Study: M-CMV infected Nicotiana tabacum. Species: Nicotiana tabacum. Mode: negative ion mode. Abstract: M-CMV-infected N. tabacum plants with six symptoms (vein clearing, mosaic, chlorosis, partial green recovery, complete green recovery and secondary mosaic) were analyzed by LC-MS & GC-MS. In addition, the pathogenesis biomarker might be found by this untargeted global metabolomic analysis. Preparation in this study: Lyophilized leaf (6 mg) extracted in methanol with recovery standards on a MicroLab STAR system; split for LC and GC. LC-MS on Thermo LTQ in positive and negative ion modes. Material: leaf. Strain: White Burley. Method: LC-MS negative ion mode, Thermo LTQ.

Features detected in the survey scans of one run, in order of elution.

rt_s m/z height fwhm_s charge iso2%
44 594.0 1.4e3 3 - -
44 600.4 1.4e3 4 - -
44 543.1 1.3e3 4 - -
44 642.5 1.1e3 3 - -
44 90.1 5.3e3 6 - -
44 354.1 4.7e3 4 - -
44 398.6 4.4e3 3 - -
44 307.1 2.8e3 5 - -
44 460.8 2.7e3 3 - -
44 473.2 2.7e3 4 - -
44 498.8 2.6e3 4 - -
44 302.9 2.6e3 6 - -
44 615.0 2.1e3 5 - -
44 190.3 1.9e3 9 - -
44 593.1 1.8e3 5 - -
44 382.7 1.7e3 2 - -
44 610.7 1.7e3 3 - -
44 579.0 1.6e3 3 - -
44 682.7 1.5e3 2 - -
44 669.8 1.4e3 4 - -
45 356.2 4.4e3 2 - -
45 493.1 4.1e3 3 - -
45 290.2 3.6e3 3 - -
45 278.0 3.0e3 7 - -
45 515.0 2.7e3 5 - -
45 358.1 2.7e3 4 - -
45 554.9 2.6e3 2 - -
45 578.0 2.4e3 3 - -
45 476.7 2.4e3 4 - -
45 640.0 2.1e3 4 - -
45 172.1 2.1e3 5 - -
45 520.2 2.1e3 3 - -
45 314.0 1.9e3 3 - -
45 459.0 1.6e3 6 - -
45 641.4 1.2e3 3 - -
45 638.2 1.2e3 4 - -
45 630.9 1.1e3 4 - -
45 558.0 9.1e2 3 - -
45 552.9 5.6e3 4 - -
45 478.1 3.8e3 4 - -
45 536.8 3.4e3 3 - -
45 218.2 2.9e3 7 - -
45 451.2 2.8e3 3 - -
45 590.7 2.5e3 3 - -
45 574.9 2.5e3 3 - -
45 516.0 2.5e3 5 - -
45 576.8 2.5e3 3 - -
45 300.1 2.4e3 6 - -
45 534.9 2.3e3 2 - -
45 361.9 2.2e3 5 - -
45 483.0 2.0e3 5 - -
45 669.0 1.5e3 3 - -
45 555.9 1.5e3 5 - -
45 400.0 1.4e3 5 - -
45 445.0 1.4e3 5 - -
45 625.2 1.4e3 3 - -
45 596.0 1.2e3 3 - -
45 637.2 1.2e3 3 - -
45 530.9 1.0e3 4 - -
46 439.2 3.2e3 3 - -
46 477.2 2.6e3 7 - -
46 707.1 2.6e3 2 1 -
46 297.0 2.5e3 5 - -
46 200.2 2.4e3 3 - -
46 292.9 1.9e3 5 - -
46 592.3 1.9e3 1 - -
46 497.0 1.9e3 5 - -
46 340.0 1.8e3 5 - -
46 662.0 1.7e3 5 - -
46 616.1 1.6e3 5 - -
46 522.3 1.4e3 3 - -
46 629.7 1.4e3 3 - -
46 617.1 1.4e3 4 - -
46 644.6 1.3e3 4 - -
46 699.8 1.2e3 4 - -
46 548.8 1.1e3 3 - -
46 501.6 1.0e3 4 - -
46 664.9 9.7e2 3 - -
46 774.7 8.6e2 2 - -
46 391.1 5.2e3 3 1 -
46 316.1 4.6e3 2 - -
46 276.8 4.4e3 7 - -
46 291.1 4.4e3 2 - -
46 374.9 4.3e3 2 - -
46 353.0 3.9e3 3 - -
46 201.9 2.7e3 6 - -
46 298.1 2.7e3 3 - -
46 376.0 2.3e3 4 - -
46 292.2 2.2e3 4 - -
46 462.0 2.0e3 5 - -
46 500.0 1.9e3 5 - -
46 511.2 1.7e3 2 - -
46 440.2 1.7e3 3 - -
46 432.7 1.7e3 2 - -
46 194.0 1.6e3 6 - -
46 572.4 1.3e3 4 - -
46 519.0 1.0e3 4 - -
46 613.3 1.0e3 3 - -
46 414.0 8.9e2 4 - -
46 296.2 2.1e3 6 - -
46 332.0 2.0e3 3 - -
46 621.3 8.3e2 3 - -
47 203.0 5.2e3 4 - -
47 383.8 2.1e3 3 - -
47 347.0 1.9e3 5 - -
47 307.5 1.7e3 3 - -
47 394.4 1.2e3 4 - -
47 406.0 1.2e3 3 - -
47 380.4 1.3e3 3 - -
47 502.2 1.1e3 3 - -
47 550.1 7.9e2 4 - -
48 236.2 1.9e3 13 - -
48 442.9 8.7e2 4 - -
48 482.0 7.1e2 4 - -
48 250.1 3.4e3 3 - -
48 205.0 2.3e3 4 - -
48 206.1 1.1e3 4 - -
49 364.9 1.2e3 7 - -
49 402.9 9.0e2 6 - -
49 251.7 8.4e2 10 - -
49 404.1 3.9e3 3 - -
49 478.8 2.7e3 3 - -
49 379.1 2.6e3 3 - -
49 365.2 2.2e3 4 - -
49 387.0 2.0e3 2 - -
49 274.1 1.6e3 5 - -
49 424.9 1.0e3 3 - -
49 528.1 7.5e2 3 - -
49 460.8 7.0e2 3 - -
49 370.5 6.9e2 3 - -
50 440.8 5.0e3 2 - -
50 113.0 4.8e3 3 - -
50 418.9 1.8e3 3 - -
50 503.1 1.3e3 5 - -
50 721.3 7.5e2 2 - -
50 292.8 1.3e3 3 - -
50 560.0 7.2e2 3 - -
50 327.9 6.9e2 3 - -
51 234.1 2.3e3 2 - -
51 299.8 7.7e2 5 - -
51 156.3 1.6e3 2 - -
51 252.3 1.2e3 3 - -
51 294.5 1.0e3 11 - -
53 333.0 1.4e3 1 - -
53 378.8 6.9e2 3 - -
53 310.3 1.7e3 3 - -
54 309.2 2.7e3 3 - -
54 260.0 5.2e3 2 - -
54 250.5 2.1e3 3 - -
55 265.0 3.7e3 2 - -
56 215.1 2.8e3 2 - -
56 503.3 1.6e3 2 1 -
56 296.4 1.2e3 9 - -
56 86.3 1.3e3 18 - -
56 307.2 1.3e3 3 - -
56 335.3 7.2e2 9 - -
57 234.0 1.6e3 2 - -
57 351.1 1.1e3 3 - -
57 350.2 1.1e3 3 - -
57 308.2 6.7e2 4 - -
58 118.2 2.4e3 2 - -
58 160.2 1.4e3 6 - -
59 244.2 1.1e3 5 - -
59 382.2 8.4e2 3 - -
60 242.1 1.6e3 2 - -
60 200.2 1.3e3 4 - -
60 780.5 7.6e2 2 - -
61 322.8 9.0e2 6 - -
61 327.1 2.6e3 2 1 -
62 197.0 4.2e3 2 - -
62 243.1 2.8e3 2 - -
62 395.1 2.4e3 2 1 19
62 218.8 1.8e3 3 - -
63 305.0 2.5e3 2 1 11
63 252.8 1.4e3 4 - -
63 342.2 1.1e3 3 - -
64 291.0 8.4e2 4 - -
64 345.0 3.0e3 5 1 13
64 493.3 2.4e3 1 1 -
64 417.2 2.2e3 2 1 -
64 402.7 2.2e3 3 - -
64 477.3 2.1e3 2 1 27
64 204.1 2.0e3 2 - -
64 311.7 1.7e3 2 - -
64 235.0 1.6e3 3 - -
64 266.9 1.4e3 9 - -
64 553.3 8.3e2 2 - -
64 536.2 7.6e2 2 - -
64 552.2 7.5e2 2 - -
64 495.3 7.4e2 2 - -
64 368.9 7.3e2 2 - -
65 402.2 3.8e3 3 1 -
65 345.2 3.0e3 3 1 13
65 359.2 2.6e3 2 1 27
65 268.2 2.5e3 3 - -
65 212.1 1.7e3 5 - -
65 401.1 1.2e3 2 - -
65 459.2 1.0e3 2 - -
65 338.0 9.1e2 2 - -
65 567.2 8.4e2 2 - -
